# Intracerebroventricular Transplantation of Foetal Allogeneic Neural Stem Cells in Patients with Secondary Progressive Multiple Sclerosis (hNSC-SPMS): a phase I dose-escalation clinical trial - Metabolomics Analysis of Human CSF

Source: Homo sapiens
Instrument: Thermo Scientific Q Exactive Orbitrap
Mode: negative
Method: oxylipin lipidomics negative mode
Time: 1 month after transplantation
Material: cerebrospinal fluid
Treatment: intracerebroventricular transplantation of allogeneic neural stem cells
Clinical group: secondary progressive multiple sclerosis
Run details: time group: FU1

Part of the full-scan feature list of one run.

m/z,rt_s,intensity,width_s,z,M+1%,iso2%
284.562,231,3.4e4,1,-,-,-
315.254,231,2.8e4,5,-,-,-
449.275,231,2.6e4,2,-,-,-
209.067,231,2.6e5,3,-,-,-
168.019,231,2.4e5,2,1,8,-
195.014,231,2.3e5,2,-,-,-
150.988,231,1.9e5,2,-,-,-
431.033,231,1.7e5,2,1,36,25
483.998,231,1.2e5,3,1,27,-
275.036,231,8.2e4,3,-,-,-
211.046,231,7.5e4,2,-,-,-
384.950,231,7.0e4,2,-,-,-
387.988,231,7.0e4,2,-,-,-
384.990,231,6.0e4,2,-,-,-
381.950,231,5.1e4,2,-,-,-
323.184,231,4.7e4,3,-,-,-
382.949,231,4.7e4,3,-,-,-
378.951,231,4.1e4,3,-,-,-
383.950,231,3.7e4,2,-,-,-
495.263,231,3.7e4,2,1,38,-
449.044,231,3.7e4,2,-,-,-
242.038,231,3.6e4,2,-,-,-
353.041,231,3.5e4,3,-,-,-
277.033,231,3.4e4,3,-,-,-
624.049,231,3.3e4,3,-,-,-
213.025,231,2.8e4,2,-,-,-
380.949,231,2.7e4,2,-,-,-
475.197,231,2.5e4,2,-,-,-
168.998,231,2.5e4,2,-,-,-
495.299,231,2.4e4,2,-,-,-
152.967,231,2.3e4,2,-,-,-
319.033,231,2.1e4,2,-,-,-
333.138,231,2.3e5,2,1,15,-
137.026,231,1.1e5,2,-,-,-
435.082,231,6.0e4,3,1,39,-
329.091,231,4.1e4,2,-,-,-
289.059,231,3.7e4,2,-,-,-
243.018,231,2.8e4,3,-,-,-
386.952,231,2.7e4,3,-,-,-
226.987,231,2.5e4,2,-,-,-
196.014,231,2.1e4,2,-,-,-
210.066,231,1.9e4,3,-,-,-
361.063,232,2.2e5,3,1,21,14
316.057,232,1.9e5,3,-,-,-
267.124,232,1.5e5,2,1,15,-
317.054,232,1.3e5,3,1,12,-
223.133,232,3.2e4,2,-,-,-
289.106,232,2.2e4,2,-,-,-
353.030,232,2.2e4,2,-,-,-
253.181,232,2.0e4,17,-,-,-
351.035,233,4.6e4,3,-,-,-
433.281,233,2.0e4,2,-,-,-
241.144,233,8.8e4,6,-,-,-
585.286,233,2.7e4,2,-,-,-
501.052,233,2.4e4,6,-,-,-
387.286,233,2.0e5,2,1,23,-
197.154,233,3.3e4,5,-,-,-
325.202,233,2.1e4,8,-,-,-
375.025,234,2.0e5,4,1,27,18
386.291,234,3.9e4,2,-,-,-
357.014,234,1.9e5,3,1,30,19
211.061,234,8.5e4,2,-,-,-
285.134,234,7.3e4,3,-,-,-
487.255,234,3.4e4,2,-,-,-
421.157,234,2.8e4,2,-,-,-
359.244,234,2.7e4,2,-,-,-
311.063,234,5.3e4,3,-,-,-
225.149,234,4.7e4,10,-,-,-
181.159,234,2.7e4,3,-,-,-
302.005,235,2.1e5,2,-,-,-
303.002,235,1.5e5,2,-,-,-
427.032,235,1.1e5,2,1,25,55
368.993,235,8.4e4,2,1,23,-
437.061,235,8.0e4,2,1,42,84
228.966,235,7.3e4,2,-,-,-
222.683,235,3.8e4,2,-,-,-
481.088,235,3.7e4,2,-,-,-
271.013,235,2.2e4,2,-,-,-
347.011,235,2.2e4,2,-,-,-
304.002,235,2.1e4,1,-,-,-
365.035,235,2.6e5,2,1,25,12
150.988,235,1.3e5,3,-,-,-
375.060,235,6.8e4,2,-,-,-
249.149,235,6.8e4,2,-,-,-
150.012,235,4.3e4,3,-,-,-
235.007,235,3.8e4,2,-,-,-
429.047,235,2.6e4,2,-,-,-
417.072,235,2.2e4,11,-,-,-
224.032,236,7.3e4,4,-,-,-
479.108,236,3.3e4,2,-,-,-
144.065,236,2.2e4,56,-,-,-
431.033,236,2.0e5,3,1,31,21
447.064,236,1.3e5,7,1,37,26
283.155,236,1.1e5,2,-,-,-
127.037,236,2.2e4,7,-,-,-
282.995,236,9.3e4,3,-,-,-
239.023,236,7.6e4,4,-,-,-
335.003,236,5.5e4,2,-,-,-
562.997,236,3.0e4,2,-,-,-
337.000,236,2.6e4,2,-,-,-
303.020,236,2.5e4,2,-,-,-
283.994,236,2.1e4,5,-,-,-
527.021,237,2.0e5,2,1,44,32
229.144,237,6.0e4,5,-,-,-
436.970,237,5.9e4,3,1,39,-
166.086,237,3.5e4,36,-,-,-
142.050,237,3.4e4,2,-,-,-
255.135,237,2.2e4,16,-,-,-
156.066,237,2.2e4,17,-,-,-
311.186,237,2.0e4,2,-,-,-
157.061,237,1.9e4,5,-,-,-
271.192,237,1.2e5,2,1,15,-
266.104,237,7.5e4,2,1,19,-
507.224,238,4.7e4,2,-,-,-
358.993,238,4.1e4,7,-,-,-
249.978,238,3.9e4,9,-,-,-
291.110,238,1.9e4,2,-,-,-
307.191,238,1.2e5,3,1,18,-
391.270,238,6.6e4,6,1,29,-
433.281,238,2.2e4,4,-,-,-
291.016,238,1.1e5,2,-,-,-
233.028,238,7.9e4,2,-,-,-
421.030,238,7.6e4,2,1,37,19
269.212,239,1.4e5,34,-,-,-
320.190,239,4.8e4,3,-,-,-
411.001,239,1.9e4,2,-,-,-
285.207,239,2.4e5,3,1,19,-
263.129,239,2.1e4,3,-,-,-
284.974,240,3.4e4,2,-,-,-
687.318,241,1.0e5,4,1,48,-
407.265,241,7.5e4,3,-,-,-
447.312,241,4.9e4,3,-,-,-
501.052,241,4.0e4,2,-,-,-
323.186,241,3.4e4,2,-,-,-
127.039,241,2.3e4,8,-,-,-
345.068,241,1.1e5,2,-,-,-
226.006,241,5.3e4,4,-,-,-
414.323,241,4.1e4,4,-,-,-
367.014,241,3.8e4,2,-,-,-
493.069,241,3.3e4,4,-,-,-
325.238,241,2.3e4,4,-,-,-
239.023,241,9.7e4,2,-,-,-
380.281,241,4.8e4,3,-,-,-
456.968,241,3.2e4,2,-,-,-
133.049,241,2.3e4,3,-,-,-
107.024,241,2.2e4,55,-,-,-
335.117,241,2.1e4,4,-,-,-
139.050,241,2.1e4,24,-,-,-
313.655,242,2.6e5,2,1,31,-
301.041,242,2.5e5,2,1,8,-
316.057,242,2.0e5,3,-,-,-
312.499,242,1.7e5,2,-,-,-
297.582,242,1.5e5,1,-,-,-
133.068,242,1.4e5,3,-,-,-
381.054,242,1.4e5,3,-,-,-
558.017,242,1.3e5,3,1,33,19
317.054,242,1.3e5,3,1,16,-
240.064,242,1.1e5,5,-,-,-
416.002,242,1.1e5,3,1,36,-
296.511,242,9.3e4,2,-,-,-
159.008,242,9.3e4,2,-,-,-
312.508,242,7.6e4,2,-,-,-
264.983,242,7.0e4,2,-,-,-
413.003,242,6.3e4,3,1,43,40
281.016,242,5.0e4,2,-,-,-
225.111,242,4.5e4,2,-,-,-
257.212,242,3.9e4,9,-,-,-
361.063,242,3.5e4,1,-,-,-
341.074,242,2.4e4,3,-,-,-
179.074,242,2.3e4,3,-,-,-
452.970,242,2.1e4,2,-,-,-
671.100,242,2.0e4,22,-,-,-
341.178,242,2.0e4,2,-,-,-
314.491,242,2.0e4,3,-,-,-
138.026,242,1.0e5,3,-,-,-
680.076,242,9.2e4,2,1,53,56
282.994,242,7.2e4,3,-,-,-
382.053,242,6.3e4,2,-,-,-
455.985,242,5.2e4,2,-,-,-
157.122,242,4.5e4,2,-,-,-
287.223,242,3.9e4,5,-,-,-
151.078,242,3.4e4,2,-,-,-
153.057,242,3.3e4,2,-,-,-
455.969,242,3.2e4,3,-,-,-
403.110,242,2.7e4,4,-,-,-
427.032,242,2.3e4,3,-,-,-
239.165,242,2.3e4,7,-,-,-
267.197,242,2.2e4,7,-,-,-
433.012,242,2.1e4,7,-,-,-
451.022,242,7.4e4,2,1,39,-
458.001,242,6.1e4,5,-,-,-
343.053,242,5.5e4,3,-,-,-
458.968,242,3.8e4,2,-,-,-
302.985,242,2.9e4,3,-,-,-
353.049,242,2.7e4,3,-,-,-
403.049,242,2.3e4,2,-,-,-
457.969,242,2.1e4,2,-,-,-
104.952,242,1.9e4,20,-,-,-
224.031,243,2.5e5,1,-,-,-
435.296,243,8.2e4,2,1,24,-
277.144,243,5.7e4,2,-,-,-
389.255,243,3.6e4,9,-,-,-
383.051,243,3.6e4,3,-,-,-
525.041,243,2.8e4,3,-,-,-
474.963,243,2.3e4,2,-,-,-
373.260,243,4.4e4,1,-,-,-
215.053,243,2.2e4,21,-,-,-
202.939,243,2.1e4,20,-,-,-
647.344,243,3.8e4,1,-,-,-
745.139,243,2.0e4,20,-,-,-
285.134,243,1.9e4,5,-,-,-
495.049,244,2.4e5,2,1,38,25
449.043,244,1.4e5,2,1,38,23
485.019,244,2.7e4,2,-,-,-
541.037,244,2.0e4,2,-,-,-
393.105,244,2.1e4,4,-,-,-
127.038,245,2.3e4,6,-,-,-
289.937,246,2.8e4,21,-,-,-
215.165,246,8.8e4,4,1,15,-
277.181,246,6.1e4,2,-,-,-
371.244,246,4.7e4,2,-,-,-
315.181,246,4.4e4,2,-,-,-
325.238,246,2.1e4,2,-,-,-
425.053,246,8.4e4,4,1,32,41
569.171,246,7.4e4,2,1,29,-
367.014,246,3.7e4,4,-,-,-
209.012,246,2.5e4,4,-,-,-
323.148,246,2.3e4,3,-,-,-
301.023,247,2.1e5,4,-,-,-
419.051,247,9.7e4,2,1,33,18
255.160,247,8.1e4,4,1,22,-
315.022,247,7.7e4,3,-,-,-
247.170,247,5.5e4,2,-,-,-
303.989,247,2.8e4,19,-,-,-
285.207,247,1.2e5,3,1,17,-
747.376,247,7.8e4,3,1,51,-
302.023,247,2.8e4,4,-,-,-
307.189,247,2.4e4,3,-,-,-
605.333,247,1.9e4,3,-,-,-
115.919,248,2.6e5,21,-,-,-
391.285,248,1.2e5,2,1,24,-
525.041,248,4.8e4,2,1,52,-
329.073,248,3.3e4,5,-,-,-
434.991,248,2.5e4,2,-,-,-
249.978,248,2.9e4,19,-,-,-
412.307,248,4.9e4,2,1,31,-
229.180,248,3.6e4,5,-,-,-
391.270,248,3.6e4,2,-,-,-
431.317,248,2.5e4,3,-,-,-
475.306,249,9.2e4,2,1,26,-
393.151,249,7.1e4,2,-,-,-
315.134,249,3.4e4,2,-,-,-
387.134,249,2.7e4,2,-,-,-
239.445,249,2.0e4,5,-,-,-
277.145,249,8.1e4,2,-,-,-
497.289,249,6.0e4,2,1,30,-
311.063,249,4.1e4,6,-,-,-
300.218,249,3.2e4,4,-,-,-
499.072,250,2.0e4,2,-,-,-
323.186,250,1.9e4,2,-,-,-
503.031,250,2.5e5,2,1,34,49
387.239,250,5.8e4,3,1,26,-
512.978,250,5.7e4,2,-,-,-
305.963,250,3.9e4,2,-,-,-
347.011,250,3.8e4,2,-,-,-
434.962,250,3.2e4,2,-,-,-
530.049,250,2.3e4,2,-,-,-
380.997,250,2.0e4,2,-,-,-
513.059,251,2.3e5,2,1,36,23
304.964,251,1.9e5,2,-,-,-
423.009,251,1.6e5,2,1,23,16
232.924,251,7.7e4,2,-,-,-
495.049,251,5.9e4,2,1,41,31
627.037,251,5.0e4,2,1,55,-
350.970,251,4.6e4,2,-,-,-
557.085,251,4.6e4,2,1,51,-
274.972,251,3.5e4,2,-,-,-
507.028,251,2.9e4,2,-,-,-
313.182,251,2.5e4,2,-,-,-
489.017,251,1.9e4,2,-,-,-
479.283,251,1.9e4,2,-,-,-
271.228,252,1.7e5,8,1,14,-
385.307,252,3.1e4,2,-,-,-
389.255,252,2.0e4,2,-,-,-
375.146,252,4.8e4,3,-,-,-
199.170,252,4.2e4,2,-,-,-
795.376,252,2.6e4,3,1,60,-
130.982,252,2.3e4,20,-,-,-
302.022,253,3.3e4,3,-,-,-
292.995,253,2.5e4,2,-,-,-
301.023,253,2.3e5,3,-,-,-
425.053,253,1.3e5,2,1,27,54
479.108,253,2.1e4,3,-,-,-
499.072,254,1.3e5,2,-,-,-
501.069,254,7.2e4,2,-,-,-
226.987,254,4.9e4,2,-,-,-
233.028,254,4.4e4,2,-,-,-
351.052,254,2.9e4,3,-,-,-
367.014,254,2.9e4,2,-,-,-
439.054,254,2.5e4,2,-,-,-
381.054,254,2.1e4,2,-,-,-
436.082,254,1.9e4,5,-,-,-
414.323,254,1.9e4,5,-,-,-
283.086,254,7.1e4,4,-,-,-
291.016,254,6.6e4,2,-,-,-
349.055,254,6.2e4,2,-,-,-
222.679,254,5.9e4,5,-,-,-
240.064,254,7.0e4,13,-,-,-
383.242,255,1.6e5,3,1,24,-
223.375,255,6.5e4,3,-,-,-
451.229,255,3.0e4,2,-,-,-
373.213,255,2.6e4,2,-,-,-
351.231,255,2.2e4,2,-,-,-
243.197,255,3.9e4,3,-,-,-
239.445,255,1.9e4,4,-,-,-
333.137,256,1.5e5,5,1,15,-
559.385,256,7.2e4,4,1,30,-
284.974,256,4.3e4,4,-,-,-
323.107,256,3.5e4,2,-,-,-
517.031,256,1.9e4,3,-,-,-
365.140,256,7.9e4,7,1,20,-
313.239,256,7.3e4,3,-,-,-
445.085,256,2.0e5,8,1,39,28
509.100,256,7.8e4,2,1,40,21
463.096,256,7.4e4,2,1,36,26
500.073,256,4.5e4,2,-,-,-
553.127,256,2.6e4,2,-,-,-
502.069,256,2.6e4,2,-,-,-
389.255,256,2.4e4,3,-,-,-
147.065,257,2.2e4,8,-,-,-
375.025,257,8.2e4,5,1,30,21
409.022,257,5.6e4,2,-,-,-
377.038,257,3.7e4,2,-,-,-
441.033,257,3.2e4,2,-,-,-
419.051,258,2.7e5,2,1,30,17
527.021,258,2.6e5,2,1,42,31
297.244,258,2.3e5,3,1,20,-
357.014,258,1.2e5,3,1,25,-
436.970,258,7.3e4,2,1,37,18
573.026,258,5.8e4,2,1,43,33
562.997,258,3.2e4,2,-,-,-
595.009,258,2.8e4,2,1,41,-
411.019,258,2.5e4,2,-,-,-
365.231,258,2.3e4,2,-,-,-
167.019,258,1.7e5,4,-,-,-
311.223,258,4.8e4,3,-,-,-
299.223,258,3.9e4,3,-,-,-
171.138,258,2.7e4,3,-,-,-
195.014,258,2.4e4,2,-,-,-
391.270,258,2.1e4,2,-,-,-
223.375,258,5.6e4,2,-,-,-
307.047,258,4.0e4,2,-,-,-
485.020,258,3.4e4,2,-,-,-
365.035,258,2.7e4,2,-,-,-
282.995,259,8.2e4,5,-,-,-
472.339,260,2.3e4,3,-,-,-
415.318,260,1.0e5,2,1,21,-
295.228,260,2.0e4,6,-,-,-
300.025,260,2.1e5,6,-,-,-
301.023,260,1.7e5,7,-,-,-
317.071,260,1.4e5,2,-,-,-
269.034,260,6.8e4,3,-,-,-
627.165,260,6.7e4,2,-,-,-
425.053,260,5.8e4,3,1,35,34
242.038,260,4.8e4,2,-,-,-
381.053,260,4.7e4,2,-,-,-
243.035,260,4.0e4,6,-,-,-
525.041,260,3.7e4,2,-,-,-
403.110,260,3.2e4,3,-,-,-
291.161,260,3.0e4,4,-,-,-
456.345,260,2.9e4,2,-,-,-
292.995,260,2.7e4,3,-,-,-
416.002,260,2.7e4,2,-,-,-
363.077,260,2.1e4,2,-,-,-
277.184,261,2.7e5,8,1,18,5
517.046,261,5.4e4,3,1,43,51
459.007,261,5.4e4,3,1,33,-
318.980,261,3.8e4,2,-,-,-
527.075,261,2.7e4,2,-,-,-
463.059,261,1.1e5,3,1,36,31
437.025,261,3.3e4,2,-,-,-
428.302,261,2.2e4,3,-,-,-
409.273,261,1.1e5,4,1,20,25
299.259,261,4.4e4,4,-,-,-
313.656,261,2.7e4,5,-,-,-
521.082,262,2.1e5,3,1,40,31
585.099,262,7.4e4,2,1,61,36
575.070,262,6.0e4,2,1,34,54
302.022,262,2.4e4,5,-,-,-
785.507,262,2.2e4,2,-,-,-
323.168,262,2.0e4,4,-,-,-
226.006,262,3.5e4,4,-,-,-
407.257,263,1.0e5,3,-,-,-
435.296,263,3.4e4,3,-,-,-
150.987,263,1.7e5,1,-,-,-
156.980,264,6.5e4,3,-,-,-
530.987,264,6.2e4,3,-,-,-
165.263,264,2.4e5,3,-,-,-
357.014,264,1.8e5,5,-,-,-
169.015,264,1.4e5,2,-,-,-
